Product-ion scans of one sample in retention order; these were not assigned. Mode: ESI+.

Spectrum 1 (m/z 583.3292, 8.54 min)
Peak m/z | 106.079 | 111.039 | 139.978 | 151.963 | 158.962 | 176.036 | 184.023 | 203.148 | 219.167 | 222.744 | 225.133 | 244.169 | 248.198 | 259.932 | 265.130 | 308.292 | 346.807 | 362.246 | 408.386 | 420.411 | 441.211 | 441.352 | 442.216 | 458.300 | 497.275 | 497.361 | 498.281 | 499.278 | 539.319 | 540.323 | 541.341 | 541.452 | 553.498 | 580.602 | 581.361 | 583.322
Rel. Int. | 20 | 14 | 18 | 14 | 14 | 15 | 14 | 14 | 13 | 17 | 15 | 14 | 14 | 13 | 14 | 15 | 14 | 15 | 15 | 13 | 46 | 15 | 21 | 13 | 100 | 18 | 59 | 41 | 72 | 17 | 17 | 16 | 15 | 15 | 42 | 46

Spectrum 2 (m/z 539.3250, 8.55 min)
Peak m/z | 123.110 | 150.021 | 157.045 | 176.145 | 183.109 | 184.889 | 197.973 | 200.115 | 219.200 | 233.126 | 235.046 | 265.968 | 271.190 | 275.276 | 309.121 | 322.215 | 337.738 | 385.159 | 386.188 | 387.296 | 399.049 | 403.154 | 406.265 | 422.278 | 441.215 | 442.223 | 445.103 | 448.734 | 466.432 | 497.279 | 498.280 | 499.280 | 517.274 | 536.516 | 537.323 | 539.326
Rel. Int. | 4 | 4 | 4 | 5 | 4 | 4 | 4 | 5 | 4 | 4 | 4 | 4 | 4 | 5 | 4 | 4 | 4 | 4 | 4 | 4 | 4 | 4 | 4 | 5 | 33 | 11 | 4 | 5 | 4 | 100 | 48 | 7 | 4 | 4 | 6 | 14

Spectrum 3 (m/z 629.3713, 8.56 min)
Peak m/z | 123.117 | 158.964 | 165.839 | 180.894 | 183.134 | 199.100 | 228.876 | 231.134 | 244.083 | 280.972 | 290.157 | 308.112 | 353.179 | 363.172 | 366.391 | 385.153 | 386.177 | 387.237 | 419.210 | 475.303 | 493.339 | 497.319 | 498.283 | 550.898 | 555.463 | 573.398 | 576.246 | 587.302 | 600.827 | 612.583 | 623.255 | 626.394 | 626.494 | 627.256 | 627.404 | 629.370
Rel. Int. | 6 | 4 | 5 | 4 | 6 | 5 | 6 | 5 | 5 | 4 | 4 | 9 | 4 | 10 | 4 | 5 | 4 | 5 | 8 | 4 | 4 | 5 | 4 | 5 | 4 | 5 | 4 | 4 | 5 | 4 | 4 | 4 | 5 | 5 | 6 | 100

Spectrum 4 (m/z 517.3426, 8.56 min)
Peak m/z | 95.094 | 109.129 | 123.117 | 133.086 | 147.116 | 153.060 | 175.124 | 181.090 | 185.127 | 191.188 | 208.111 | 222.020 | 226.971 | 237.038 | 242.930 | 251.044 | 252.046 | 264.127 | 290.136 | 307.109 | 308.114 | 324.089 | 336.671 | 339.306 | 363.171 | 363.210 | 364.175 | 428.263 | 448.312 | 459.362 | 471.289 | 475.307 | 475.337 | 479.347 | 515.368 | 515.427
Rel. Int. | 11 | 12 | 10 | 11 | 15 | 12 | 12 | 15 | 10 | 11 | 11 | 13 | 13 | 10 | 10 | 100 | 10 | 10 | 13 | 73 | 25 | 11 | 16 | 12 | 60 | 14 | 23 | 11 | 12 | 12 | 10 | 11 | 13 | 13 | 16 | 19

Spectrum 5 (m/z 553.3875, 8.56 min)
Peak m/z | 115.965 | 156.076 | 177.124 | 182.071 | 199.117 | 233.184 | 263.238 | 265.199 | 270.279 | 283.268 | 284.811 | 293.145 | 298.351 | 301.066 | 311.277 | 316.315 | 329.190 | 335.329 | 376.275 | 383.198 | 384.255 | 410.198 | 463.200 | 507.874 | 509.364 | 509.391 | 512.384 | 513.422 | 514.408 | 546.949 | 550.441 | 550.622 | 551.253 | 551.359 | 551.633 | 553.394
Rel. Int. | 13 | 21 | 15 | 13 | 12 | 17 | 15 | 13 | 12 | 17 | 22 | 21 | 20 | 13 | 13 | 15 | 15 | 13 | 15 | 13 | 18 | 13 | 15 | 16 | 15 | 23 | 14 | 22 | 13 | 12 | 14 | 21 | 15 | 31 | 40 | 100

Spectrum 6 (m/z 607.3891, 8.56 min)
Peak m/z | 90.975 | 94.065 | 122.094 | 131.070 | 145.106 | 148.121 | 158.087 | 211.140 | 267.997 | 311.287 | 315.271 | 327.075 | 355.119 | 356.057 | 383.143 | 384.143 | 387.233 | 407.229 | 415.034 | 439.201 | 440.212 | 466.328 | 470.800 | 491.423 | 495.265 | 496.266 | 497.276 | 505.287 | 538.417 | 546.307 | 547.461 | 551.319 | 560.347 | 565.416 | 605.427 | 607.384
Rel. Int. | 28 | 31 | 22 | 20 | 29 | 23 | 22 | 23 | 21 | 25 | 23 | 97 | 21 | 37 | 54 | 22 | 25 | 25 | 21 | 82 | 37 | 35 | 27 | 27 | 100 | 30 | 37 | 26 | 21 | 21 | 24 | 22 | 20 | 24 | 50 | 22

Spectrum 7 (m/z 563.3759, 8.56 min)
Peak m/z | 63.040 | 76.911 | 105.075 | 142.070 | 195.953 | 221.138 | 237.145 | 238.152 | 244.055 | 258.126 | 263.074 | 282.269 | 283.295 | 307.094 | 307.113 | 310.310 | 311.329 | 312.320 | 337.084 | 363.179 | 387.198 | 393.154 | 393.194 | 405.167 | 435.044 | 437.314 | 449.219 | 467.382 | 475.355 | 485.427 | 524.396 | 560.451 | 561.349 | 561.400 | 561.510 | 563.373
Rel. Int. | 13 | 10 | 14 | 11 | 14 | 16 | 10 | 11 | 10 | 12 | 10 | 21 | 13 | 10 | 13 | 19 | 13 | 11 | 11 | 11 | 16 | 11 | 16 | 14 | 12 | 12 | 10 | 11 | 15 | 11 | 12 | 12 | 11 | 19 | 18 | 100

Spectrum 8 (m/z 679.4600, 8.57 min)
Peak m/z | 122.097 | 157.100 | 161.106 | 171.107 | 184.886 | 187.112 | 188.142 | 198.113 | 203.068 | 257.148 | 362.008 | 376.024 | 383.158 | 429.314 | 439.202 | 455.199 | 462.357 | 475.303 | 495.279 | 503.421 | 536.899 | 538.367 | 547.368 | 551.310 | 551.344 | 552.350 | 553.368 | 560.013 | 565.300 | 607.404 | 628.089 | 676.945 | 677.440 | 677.482 | 677.785 | 679.459
Rel. Int. | 12 | 18 | 12 | 13 | 14 | 16 | 13 | 13 | 13 | 13 | 12 | 16 | 14 | 15 | 21 | 13 | 14 | 13 | 24 | 12 | 14 | 17 | 16 | 16 | 14 | 13 | 12 | 13 | 15 | 22 | 14 | 14 | 24 | 40 | 16 | 100

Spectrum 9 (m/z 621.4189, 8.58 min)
Peak m/z | 111.119 | 114.087 | 129.980 | 147.086 | 151.103 | 175.029 | 185.146 | 193.155 | 214.960 | 231.073 | 243.943 | 271.233 | 293.135 | 314.795 | 343.093 | 358.356 | 371.208 | 374.833 | 379.161 | 384.146 | 400.263 | 410.158 | 411.175 | 439.197 | 495.257 | 531.279 | 539.832 | 551.305 | 561.394 | 573.336 | 596.474 | 619.392 | 619.414 | 619.427 | 619.544 | 621.419
Rel. Int. | 16 | 14 | 15 | 19 | 14 | 14 | 14 | 15 | 13 | 14 | 21 | 14 | 14 | 17 | 13 | 14 | 13 | 18 | 19 | 17 | 13 | 13 | 15 | 15 | 34 | 17 | 15 | 15 | 15 | 16 | 13 | 43 | 14 | 25 | 13 | 100

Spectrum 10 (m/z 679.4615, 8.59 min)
Peak m/z | 122.097 | 123.117 | 161.104 | 241.033 | 291.263 | 294.066 | 303.079 | 314.029 | 357.208 | 383.132 | 386.216 | 439.210 | 449.219 | 455.238 | 459.896 | 468.795 | 487.321 | 495.249 | 495.279 | 499.531 | 511.248 | 511.273 | 552.341 | 567.338 | 575.349 | 597.320 | 607.389 | 608.383 | 608.418 | 647.431 | 663.476 | 675.496 | 676.477 | 677.458 | 679.456
Rel. Int. | 16 | 16 | 12 | 19 | 21 | 12 | 19 | 12 | 11 | 16 | 15 | 36 | 12 | 13 | 16 | 18 | 13 | 26 | 25 | 13 | 12 | 16 | 21 | 13 | 11 | 13 | 13 | 11 | 16 | 16 | 11 | 23 | 18 | 29 | 100

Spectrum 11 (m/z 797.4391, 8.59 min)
Peak m/z | 53.908 | 108.077 | 113.020 | 127.124 | 133.127 | 134.098 | 136.110 | 139.045 | 140.040 | 186.133 | 213.026 | 215.024 | 226.949 | 284.859 | 300.221 | 320.855 | 324.936 | 339.146 | 340.151 | 341.139 | 342.144 | 379.747 | 380.251 | 446.284 | 453.282 | 460.818 | 553.406 | 588.432 | 638.498 | 764.828 | 765.483 | 780.012 | 793.517 | 794.553 | 795.020 | 795.542
Rel. Int. | 7 | 7 | 7 | 22 | 7 | 7 | 8 | 7 | 9 | 9 | 12 | 7 | 7 | 7 | 7 | 7 | 7 | 100 | 41 | 22 | 8 | 7 | 7 | 7 | 9 | 9 | 9 | 7 | 7 | 7 | 8 | 7 | 9 | 7 | 11 | 13

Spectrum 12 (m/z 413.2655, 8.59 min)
Peak m/z | 111.115 | 123.115 | 149.131 | 163.152 | 164.157 | 168.077 | 174.114 | 177.161 | 184.126 | 190.141 | 193.067 | 194.088 | 202.097 | 203.176 | 230.052 | 230.206 | 244.164 | 254.062 | 254.173 | 270.214 | 285.235 | 288.238 | 305.193 | 306.213 | 313.165 | 313.204 | 349.255 | 358.292 | 371.170 | 373.255 | 397.321 | 398.346 | 399.351 | 410.376 | 411.288 | 411.386
Rel. Int. | 83 | 100 | 37 | 51 | 43 | 61 | 46 | 55 | 49 | 58 | 42 | 74 | 87 | 64 | 38 | 54 | 49 | 72 | 37 | 47 | 55 | 41 | 39 | 53 | 39 | 62 | 45 | 47 | 53 | 47 | 47 | 53 | 47 | 92 | 51 | 41

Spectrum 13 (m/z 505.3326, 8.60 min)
Peak m/z | 113.121 | 119.087 | 122.894 | 137.104 | 146.105 | 155.046 | 165.166 | 171.070 | 184.884 | 185.116 | 189.165 | 206.120 | 217.192 | 248.929 | 268.949 | 270.970 | 284.090 | 334.196 | 343.200 | 347.293 | 353.227 | 372.282 | 375.692 | 387.210 | 417.011 | 419.278 | 425.019 | 463.290 | 466.329 | 467.348 | 502.332 | 502.410 | 503.307 | 503.397 | 503.432 | 505.333
Rel. Int. | 16 | 26 | 16 | 19 | 21 | 17 | 24 | 16 | 30 | 22 | 15 | 15 | 16 | 19 | 16 | 19 | 16 | 16 | 15 | 21 | 18 | 17 | 16 | 19 | 16 | 15 | 16 | 16 | 15 | 15 | 17 | 18 | 19 | 18 | 15 | 100

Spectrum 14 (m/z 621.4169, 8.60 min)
Peak m/z | 111.920 | 123.117 | 158.964 | 163.141 | 235.909 | 259.128 | 281.813 | 284.811 | 284.905 | 307.199 | 310.303 | 338.090 | 340.370 | 366.392 | 376.155 | 383.128 | 399.134 | 406.253 | 407.161 | 439.210 | 455.102 | 455.187 | 487.455 | 495.259 | 497.442 | 552.483 | 555.402 | 575.535 | 577.446 | 600.564 | 608.752 | 619.392 | 619.437 | 619.534 | 619.875 | 621.418
Rel. Int. | 9 | 8 | 9 | 12 | 9 | 12 | 10 | 9 | 8 | 9 | 9 | 8 | 9 | 8 | 8 | 13 | 10 | 9 | 9 | 8 | 9 | 8 | 8 | 14 | 9 | 9 | 12 | 11 | 10 | 9 | 12 | 18 | 23 | 10 | 8 | 100

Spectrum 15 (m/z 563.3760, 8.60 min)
Peak m/z | 114.095 | 119.087 | 120.049 | 125.057 | 135.123 | 136.997 | 151.142 | 158.967 | 216.917 | 218.202 | 227.169 | 228.142 | 233.232 | 265.270 | 282.271 | 283.275 | 288.157 | 298.882 | 299.297 | 310.313 | 346.345 | 387.198 | 496.434 | 521.356 | 521.385 | 523.397 | 525.249 | 527.528 | 533.349 | 543.338 | 559.483 | 561.247 | 561.395 | 561.523 | 561.743 | 563.376
Rel. Int. | 12 | 15 | 16 | 12 | 16 | 14 | 12 | 17 | 15 | 14 | 16 | 14 | 14 | 12 | 26 | 18 | 14 | 12 | 11 | 29 | 15 | 13 | 12 | 14 | 12 | 12 | 13 | 13 | 13 | 12 | 14 | 12 | 24 | 14 | 13 | 100

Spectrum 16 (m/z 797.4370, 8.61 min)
Peak m/z | 96.089 | 110.099 | 120.099 | 127.124 | 128.125 | 134.091 | 136.021 | 136.109 | 137.113 | 213.030 | 218.932 | 229.048 | 287.093 | 303.128 | 323.116 | 324.117 | 334.817 | 334.953 | 337.322 | 339.049 | 339.086 | 339.147 | 340.149 | 341.146 | 342.142 | 358.209 | 358.307 | 409.344 | 447.289 | 447.904 | 521.688 | 685.422 | 787.763 | 788.025 | 794.548 | 795.537
Rel. Int. | 5 | 6 | 6 | 16 | 5 | 5 | 6 | 13 | 6 | 5 | 6 | 10 | 5 | 6 | 5 | 6 | 8 | 6 | 5 | 6 | 5 | 100 | 39 | 32 | 14 | 5 | 5 | 6 | 5 | 6 | 5 | 5 | 5 | 5 | 7 | 9

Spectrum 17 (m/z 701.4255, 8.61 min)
Peak m/z | 98.980 | 129.985 | 137.123 | 158.961 | 184.881 | 187.076 | 188.115 | 209.025 | 226.951 | 244.135 | 256.160 | 266.981 | 295.213 | 327.207 | 340.175 | 362.918 | 393.253 | 411.320 | 439.368 | 487.447 | 544.852 | 553.391 | 581.389 | 586.521 | 590.318 | 642.618 | 645.364 | 645.815 | 646.373 | 647.384 | 655.568 | 679.127 | 696.346 | 697.470 | 699.405 | 699.501
Rel. Int. | 32 | 25 | 28 | 29 | 28 | 28 | 26 | 29 | 49 | 30 | 27 | 25 | 30 | 30 | 25 | 25 | 29 | 31 | 37 | 29 | 28 | 32 | 26 | 36 | 36 | 27 | 100 | 26 | 99 | 30 | 26 | 37 | 27 | 33 | 26 | 34

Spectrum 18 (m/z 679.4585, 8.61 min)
Peak m/z | 149.096 | 158.084 | 172.111 | 216.917 | 226.872 | 236.934 | 242.924 | 243.915 | 372.163 | 384.135 | 385.141 | 399.100 | 399.136 | 422.005 | 439.167 | 439.197 | 439.204 | 441.223 | 449.388 | 469.355 | 495.265 | 496.279 | 497.300 | 514.178 | 551.327 | 552.350 | 558.248 | 563.513 | 590.050 | 605.417 | 607.662 | 614.328 | 623.449 | 663.449 | 677.443 | 679.463
Rel. Int. | 24 | 17 | 18 | 20 | 19 | 19 | 21 | 18 | 17 | 17 | 27 | 18 | 22 | 22 | 19 | 29 | 26 | 22 | 21 | 17 | 40 | 22 | 19 | 18 | 28 | 18 | 21 | 22 | 20 | 20 | 17 | 19 | 21 | 40 | 69 | 100

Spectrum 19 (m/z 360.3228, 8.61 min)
Peak m/z | 57.041 | 57.929 | 94.063 | 148.107 | 151.096 | 174.083 | 178.086 | 181.087 | 184.110 | 220.271 | 230.154 | 231.163 | 232.176 | 244.179 | 246.179 | 248.273 | 248.998 | 254.293 | 258.183 | 259.185 | 260.147 | 273.143 | 273.208 | 286.163 | 287.117 | 290.326 | 293.220 | 300.269 | 318.151 | 338.247 | 340.341 | 342.280 | 343.273 | 344.293 | 358.261 | 358.311
Rel. Int. | 22 | 26 | 18 | 17 | 20 | 18 | 13 | 19 | 19 | 16 | 16 | 21 | 14 | 22 | 39 | 16 | 16 | 24 | 18 | 21 | 21 | 21 | 19 | 17 | 20 | 18 | 18 | 15 | 18 | 15 | 18 | 53 | 18 | 17 | 18 | 100

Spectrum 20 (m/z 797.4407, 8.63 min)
Peak m/z | 75.983 | 110.096 | 122.096 | 127.123 | 136.087 | 136.107 | 136.123 | 142.985 | 163.078 | 181.862 | 182.157 | 198.012 | 212.240 | 215.018 | 226.947 | 227.109 | 251.265 | 300.234 | 301.063 | 305.106 | 338.116 | 339.146 | 340.149 | 341.141 | 342.149 | 343.218 | 404.262 | 409.284 | 441.202 | 441.955 | 626.394 | 631.386 | 739.798 | 777.984 | 794.532 | 795.549
Rel. Int. | 4 | 6 | 8 | 9 | 4 | 7 | 4 | 4 | 3 | 3 | 4 | 3 | 4 | 3 | 4 | 4 | 4 | 3 | 4 | 4 | 4 | 100 | 12 | 31 | 12 | 3 | 4 | 4 | 4 | 4 | 4 | 4 | 4 | 4 | 4 | 11

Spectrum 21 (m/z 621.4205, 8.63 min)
Peak m/z | 107.974 | 108.944 | 133.083 | 136.108 | 175.150 | 195.068 | 197.979 | 203.179 | 230.106 | 242.896 | 255.160 | 261.182 | 275.124 | 284.278 | 297.279 | 298.258 | 318.261 | 325.259 | 399.136 | 425.356 | 465.366 | 486.107 | 511.258 | 568.352 | 576.347 | 577.298 | 581.478 | 585.731 | 589.350 | 592.470 | 603.323 | 618.415 | 619.422 | 619.474 | 619.767 | 621.417
Rel. Int. | 15 | 12 | 11 | 12 | 16 | 12 | 11 | 14 | 11 | 12 | 14 | 14 | 17 | 15 | 12 | 17 | 11 | 11 | 13 | 15 | 11 | 13 | 12 | 13 | 15 | 12 | 13 | 13 | 12 | 12 | 12 | 25 | 13 | 11 | 18 | 100

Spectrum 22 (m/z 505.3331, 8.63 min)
Peak m/z | 85.901 | 128.958 | 137.127 | 149.128 | 152.145 | 161.127 | 167.994 | 184.875 | 184.881 | 184.889 | 185.100 | 253.142 | 262.877 | 274.197 | 345.675 | 346.185 | 350.964 | 357.332 | 365.166 | 371.204 | 440.216 | 443.924 | 444.788 | 465.312 | 473.552 | 488.401 | 489.303 | 502.386 | 502.428 | 502.438 | 503.418 | 503.484 | 505.333
Rel. Int. | 23 | 19 | 21 | 19 | 22 | 23 | 22 | 22 | 21 | 26 | 27 | 24 | 20 | 21 | 23 | 22 | 22 | 19 | 22 | 24 | 24 | 20 | 29 | 33 | 19 | 29 | 23 | 24 | 22 | 19 | 22 | 27 | 100

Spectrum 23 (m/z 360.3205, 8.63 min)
Peak m/z | 95.085 | 106.087 | 132.087 | 133.097 | 158.958 | 163.113 | 163.146 | 174.093 | 189.189 | 216.129 | 218.794 | 222.279 | 230.167 | 232.167 | 244.163 | 246.185 | 258.190 | 268.294 | 284.168 | 290.120 | 298.244 | 302.290 | 313.176 | 316.007 | 328.260 | 341.278 | 342.231 | 342.276 | 342.304 | 343.290 | 358.308
Rel. Int. | 21 | 21 | 7 | 28 | 21 | 26 | 25 | 26 | 41 | 32 | 8 | 10 | 17 | 20 | 38 | 55 | 26 | 23 | 28 | 30 | 19 | 25 | 19 | 24 | 30 | 19 | 19 | 46 | 25 | 49 | 100

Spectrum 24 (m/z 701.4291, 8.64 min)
Peak m/z | 127.147 | 129.988 | 134.998 | 138.080 | 144.927 | 158.965 | 176.134 | 181.090 | 187.125 | 214.138 | 226.946 | 227.199 | 267.206 | 293.162 | 362.209 | 363.195 | 397.155 | 414.317 | 432.326 | 452.177 | 480.459 | 481.275 | 497.726 | 498.814 | 504.074 | 545.358 | 636.437 | 645.344 | 646.320 | 646.364 | 651.427 | 670.477 | 698.450 | 699.466 | 699.727 | 701.427
Rel. Int. | 27 | 21 | 18 | 20 | 20 | 22 | 19 | 20 | 17 | 23 | 21 | 19 | 22 | 23 | 24 | 23 | 18 | 17 | 21 | 20 | 20 | 20 | 21 | 18 | 20 | 17 | 22 | 19 | 18 | 27 | 18 | 17 | 18 | 41 | 20 | 100

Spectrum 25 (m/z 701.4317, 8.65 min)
Peak m/z | 130.161 | 142.942 | 168.818 | 173.139 | 226.951 | 248.142 | 257.155 | 277.148 | 297.008 | 306.171 | 338.364 | 344.976 | 350.211 | 425.356 | 429.966 | 440.412 | 446.208 | 459.793 | 476.206 | 484.437 | 490.303 | 509.059 | 510.300 | 549.368 | 571.298 | 599.423 | 601.120 | 626.559 | 635.604 | 641.352 | 645.380 | 645.472 | 646.372 | 680.424 | 699.457 | 701.438
Rel. Int. | 28 | 25 | 20 | 17 | 25 | 16 | 22 | 17 | 22 | 17 | 24 | 18 | 20 | 16 | 18 | 21 | 21 | 16 | 16 | 16 | 23 | 16 | 15 | 16 | 22 | 17 | 20 | 20 | 17 | 16 | 49 | 20 | 16 | 21 | 25 | 100

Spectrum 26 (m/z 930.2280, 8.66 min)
Peak m/z | 152.973 | 161.119 | 175.915 | 192.892 | 197.979 | 216.928 | 222.089 | 223.066 | 225.065 | 226.956 | 227.037 | 253.890 | 269.002 | 281.052 | 284.053 | 285.011 | 299.051 | 302.061 | 328.967 | 355.832 | 356.065 | 359.027 | 362.027 | 417.032 | 431.092 | 453.142 | 496.856 | 502.341 | 649.422 | 757.946 | 760.480 | 786.803 | 799.572 | 889.096 | 928.604 | 930.220
Rel. Int. | 45 | 26 | 26 | 33 | 34 | 25 | 23 | 25 | 31 | 26 | 25 | 28 | 30 | 31 | 29 | 24 | 25 | 23 | 31 | 25 | 25 | 23 | 23 | 29 | 29 | 25 | 29 | 23 | 25 | 29 | 27 | 31 | 26 | 25 | 25 | 100

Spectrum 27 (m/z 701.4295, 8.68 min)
Peak m/z | 62.968 | 153.124 | 184.991 | 214.989 | 226.950 | 232.904 | 248.107 | 252.187 | 254.868 | 258.151 | 267.017 | 285.013 | 292.109 | 317.097 | 320.153 | 339.089 | 361.141 | 366.818 | 389.257 | 514.241 | 583.382 | 590.285 | 619.400 | 627.441 | 645.364 | 646.363 | 654.442 | 671.203 | 677.410 | 677.768 | 691.454 | 698.963 | 699.473 | 699.542 | 699.644 | 701.429
Rel. Int. | 9 | 8 | 8 | 8 | 6 | 6 | 7 | 7 | 6 | 6 | 6 | 8 | 6 | 7 | 5 | 7 | 7 | 6 | 6 | 6 | 8 | 9 | 8 | 7 | 12 | 8 | 6 | 8 | 7 | 6 | 9 | 7 | 6 | 6 | 6 | 100

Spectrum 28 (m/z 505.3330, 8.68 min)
Peak m/z | 89.017 | 91.100 | 109.110 | 118.083 | 120.077 | 170.083 | 177.155 | 177.847 | 184.886 | 186.880 | 204.096 | 213.099 | 234.218 | 269.070 | 274.256 | 284.724 | 284.855 | 348.236 | 358.261 | 390.184 | 397.944 | 409.364 | 432.350 | 449.134 | 463.136 | 465.333 | 467.315 | 477.540 | 482.314 | 501.935 | 502.296 | 502.336 | 502.421 | 503.307 | 503.381 | 505.334
Rel. Int. | 29 | 34 | 30 | 44 | 29 | 23 | 24 | 28 | 57 | 32 | 28 | 27 | 27 | 25 | 24 | 31 | 29 | 29 | 25 | 24 | 25 | 27 | 27 | 28 | 27 | 32 | 24 | 34 | 35 | 26 | 28 | 31 | 29 | 31 | 23 | 100

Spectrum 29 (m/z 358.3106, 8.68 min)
Peak m/z | 108.083 | 131.023 | 158.104 | 173.120 | 201.141 | 208.163 | 215.135 | 216.146 | 230.154 | 231.164 | 234.992 | 244.166 | 245.163 | 256.026 | 258.185 | 259.175 | 259.903 | 260.205 | 277.145 | 279.153 | 287.213 | 327.185 | 328.144 | 328.266 | 339.137 | 342.223 | 342.279 | 343.282 | 343.373 | 343.937 | 344.268 | 344.295 | 345.286 | 354.894 | 356.289 | 358.307
Rel. Int. | 7 | 5 | 8 | 4 | 5 | 7 | 5 | 8 | 14 | 5 | 5 | 7 | 8 | 6 | 6 | 5 | 7 | 4 | 6 | 6 | 6 | 7 | 7 | 9 | 4 | 6 | 29 | 24 | 5 | 7 | 6 | 7 | 5 | 6 | 5 | 100

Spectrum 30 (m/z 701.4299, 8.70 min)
Peak m/z | 129.988 | 149.072 | 153.054 | 158.963 | 197.245 | 207.030 | 226.953 | 229.151 | 238.152 | 244.132 | 260.192 | 260.831 | 280.095 | 388.397 | 391.191 | 429.272 | 441.268 | 561.303 | 568.335 | 588.532 | 592.149 | 619.389 | 628.482 | 644.157 | 645.279 | 645.372 | 659.329 | 661.252 | 662.445 | 679.416 | 698.460 | 698.979 | 699.407 | 699.461 | 699.926 | 701.429
Rel. Int. | 7 | 7 | 6 | 10 | 8 | 8 | 6 | 5 | 8 | 5 | 6 | 5 | 5 | 5 | 6 | 7 | 7 | 6 | 6 | 6 | 5 | 6 | 6 | 6 | 6 | 15 | 6 | 6 | 6 | 6 | 5 | 7 | 5 | 5 | 6 | 100

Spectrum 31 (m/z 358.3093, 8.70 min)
Peak m/z | 99.037 | 131.052 | 142.852 | 150.092 | 150.141 | 164.147 | 174.132 | 180.873 | 224.220 | 225.130 | 230.138 | 231.179 | 234.184 | 246.186 | 247.186 | 250.133 | 251.138 | 258.196 | 273.212 | 285.093 | 287.127 | 297.117 | 298.223 | 299.162 | 302.134 | 306.857 | 312.186 | 313.182 | 315.158 | 328.265 | 342.279 | 342.657 | 343.266 | 344.284 | 358.308
Rel. Int. | 13 | 13 | 18 | 22 | 21 | 25 | 11 | 22 | 10 | 15 | 21 | 12 | 18 | 17 | 13 | 13 | 25 | 15 | 15 | 15 | 22 | 11 | 18 | 14 | 14 | 13 | 22 | 16 | 14 | 33 | 45 | 17 | 11 | 21 | 100

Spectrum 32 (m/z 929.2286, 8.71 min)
Peak m/z | 207.034 | 216.915 | 224.053 | 226.042 | 226.952 | 228.120 | 243.942 | 257.138 | 265.945 | 267.007 | 285.006 | 301.062 | 306.202 | 311.923 | 318.769 | 341.031 | 348.128 | 355.067 | 357.063 | 359.068 | 371.146 | 373.084 | 375.098 | 401.357 | 429.099 | 431.101 | 438.759 | 449.442 | 467.347 | 576.862 | 598.482 | 668.529 | 720.473 | 748.168 | 787.466 | 925.690
Rel. Int. | 59 | 56 | 52 | 54 | 53 | 72 | 53 | 49 | 52 | 53 | 57 | 59 | 57 | 53 | 57 | 56 | 56 | 54 | 100 | 77 | 72 | 52 | 56 | 52 | 57 | 72 | 58 | 54 | 68 | 70 | 54 | 53 | 73 | 67 | 57 | 57

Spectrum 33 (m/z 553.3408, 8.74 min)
Peak m/z | 93.067 | 157.082 | 161.129 | 163.149 | 165.084 | 200.916 | 224.134 | 239.180 | 253.031 | 257.221 | 280.098 | 291.103 | 298.346 | 307.108 | 313.183 | 315.222 | 345.707 | 371.211 | 399.068 | 429.932 | 441.202 | 442.217 | 496.833 | 497.276 | 498.282 | 499.275 | 500.285 | 511.397 | 533.427 | 536.484 | 550.618 | 550.664 | 551.330 | 551.368 | 551.431 | 551.629
Rel. Int. | 6 | 5 | 6 | 6 | 6 | 6 | 5 | 6 | 5 | 7 | 6 | 6 | 12 | 6 | 6 | 8 | 6 | 6 | 7 | 6 | 15 | 7 | 6 | 100 | 33 | 5 | 8 | 9 | 5 | 6 | 11 | 5 | 5 | 12 | 5 | 10

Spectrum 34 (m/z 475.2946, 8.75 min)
Peak m/z | 93.904 | 107.085 | 119.087 | 123.121 | 134.998 | 138.108 | 145.101 | 147.122 | 149.128 | 150.099 | 156.011 | 184.824 | 186.891 | 187.144 | 192.177 | 224.146 | 231.076 | 239.114 | 247.089 | 251.045 | 252.044 | 284.909 | 293.144 | 305.151 | 305.200 | 307.109 | 308.116 | 310.175 | 329.269 | 346.263 | 364.166 | 430.335 | 473.265 | 473.345 | 473.417 | 473.477
Rel. Int. | 23 | 31 | 29 | 23 | 31 | 42 | 38 | 23 | 26 | 26 | 36 | 33 | 32 | 30 | 27 | 31 | 36 | 26 | 23 | 68 | 55 | 34 | 30 | 22 | 22 | 100 | 50 | 26 | 30 | 28 | 31 | 31 | 33 | 51 | 24 | 27

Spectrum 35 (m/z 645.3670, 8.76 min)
Peak m/z | 114.082 | 129.986 | 153.003 | 161.111 | 258.186 | 306.118 | 329.171 | 347.186 | 363.168 | 364.185 | 401.286 | 404.238 | 419.244 | 423.204 | 426.765 | 474.339 | 479.287 | 480.276 | 528.392 | 530.379 | 535.336 | 536.336 | 562.337 | 577.455 | 591.406 | 602.428 | 608.413 | 623.334 | 628.547 | 641.442 | 641.911 | 642.425 | 642.925 | 643.066 | 643.432 | 645.365
Rel. Int. | 24 | 19 | 21 | 19 | 20 | 19 | 28 | 22 | 19 | 25 | 19 | 20 | 21 | 32 | 26 | 19 | 36 | 34 | 21 | 25 | 81 | 28 | 24 | 21 | 32 | 23 | 100 | 22 | 22 | 31 | 20 | 20 | 23 | 25 | 27 | 60

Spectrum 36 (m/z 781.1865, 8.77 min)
Peak m/z | 107.072 | 122.101 | 149.040 | 196.115 | 210.129 | 233.965 | 256.207 | 259.871 | 266.998 | 281.054 | 285.012 | 299.057 | 301.056 | 347.998 | 355.073 | 356.069 | 357.066 | 360.026 | 371.158 | 394.161 | 430.118 | 431.102 | 439.197 | 445.300 | 454.316 | 486.300 | 505.348 | 511.338 | 518.773 | 519.336 | 559.377 | 586.412 | 608.429 | 693.986 | 779.531 | 781.193
Rel. Int. | 15 | 13 | 17 | 13 | 13 | 15 | 12 | 14 | 29 | 13 | 13 | 14 | 12 | 12 | 24 | 25 | 20 | 12 | 13 | 13 | 12 | 12 | 14 | 15 | 20 | 13 | 12 | 12 | 13 | 13 | 14 | 13 | 12 | 13 | 14 | 100

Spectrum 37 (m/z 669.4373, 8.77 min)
Peak m/z | 121.006 | 134.943 | 140.103 | 141.840 | 186.070 | 208.154 | 214.173 | 226.944 | 227.229 | 259.958 | 269.932 | 273.130 | 273.259 | 311.298 | 337.855 | 371.223 | 385.262 | 431.258 | 467.210 | 496.257 | 497.246 | 518.483 | 545.386 | 549.227 | 576.036 | 581.495 | 612.381 | 625.901 | 626.822 | 631.420 | 657.955 | 658.875 | 667.120 | 667.435 | 667.496 | 669.435
Rel. Int. | 8 | 6 | 9 | 8 | 8 | 8 | 7 | 7 | 7 | 7 | 10 | 7 | 7 | 8 | 8 | 8 | 8 | 7 | 7 | 8 | 7 | 7 | 10 | 8 | 8 | 6 | 7 | 8 | 9 | 8 | 7 | 9 | 8 | 14 | 7 | 100

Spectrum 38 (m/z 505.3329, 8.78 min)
Peak m/z | 95.085 | 123.110 | 131.132 | 152.076 | 164.106 | 184.894 | 191.133 | 218.917 | 235.130 | 238.053 | 243.126 | 257.234 | 262.164 | 273.252 | 278.807 | 296.151 | 312.799 | 329.190 | 347.698 | 369.365 | 378.305 | 395.189 | 421.228 | 449.358 | 451.436 | 463.805 | 465.316 | 466.367 | 467.343 | 468.303 | 481.720 | 483.307 | 486.528 | 502.388 | 505.332
Rel. Int. | 30 | 19 | 22 | 32 | 19 | 18 | 19 | 19 | 32 | 23 | 26 | 19 | 22 | 19 | 27 | 29 | 21 | 22 | 33 | 25 | 27 | 20 | 21 | 22 | 19 | 21 | 27 | 18 | 21 | 22 | 22 | 24 | 21 | 38 | 100

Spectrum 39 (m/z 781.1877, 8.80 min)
Peak m/z | 122.094 | 151.037 | 198.128 | 209.033 | 223.065 | 224.063 | 225.044 | 242.927 | 264.043 | 266.993 | 267.002 | 281.054 | 282.056 | 283.066 | 284.999 | 300.072 | 342.012 | 355.071 | 356.073 | 357.069 | 358.066 | 358.197 | 359.021 | 359.070 | 363.016 | 365.025 | 373.099 | 505.115 | 571.907 | 594.317 | 665.980 | 724.766 | 759.848 | 762.226 | 777.570 | 781.184
Rel. Int. | 19 | 8 | 8 | 7 | 13 | 12 | 14 | 9 | 9 | 10 | 7 | 8 | 12 | 7 | 9 | 11 | 7 | 14 | 18 | 12 | 13 | 7 | 8 | 12 | 8 | 8 | 8 | 8 | 8 | 7 | 7 | 7 | 9 | 8 | 9 | 100

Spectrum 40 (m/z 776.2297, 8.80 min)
Peak m/z | 147.067 | 149.044 | 190.150 | 207.024 | 219.173 | 221.075 | 223.065 | 224.069 | 225.040 | 266.998 | 268.000 | 281.051 | 282.046 | 283.048 | 285.010 | 286.009 | 287.002 | 297.075 | 299.061 | 300.065 | 302.054 | 325.000 | 326.965 | 341.018 | 342.007 | 343.011 | 355.070 | 356.069 | 357.067 | 359.027 | 361.026 | 370.878 | 371.092 | 415.038 | 429.089 | 774.589
Rel. Int. | 14 | 16 | 22 | 20 | 19 | 14 | 54 | 16 | 13 | 24 | 16 | 100 | 20 | 14 | 23 | 30 | 13 | 15 | 38 | 14 | 16 | 12 | 14 | 19 | 15 | 12 | 72 | 23 | 17 | 24 | 12 | 12 | 22 | 14 | 16 | 13

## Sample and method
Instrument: maXis
Extract: methanol
Dose: 10 µM
Run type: standard
Project: NIH Pharmacologically Active Library
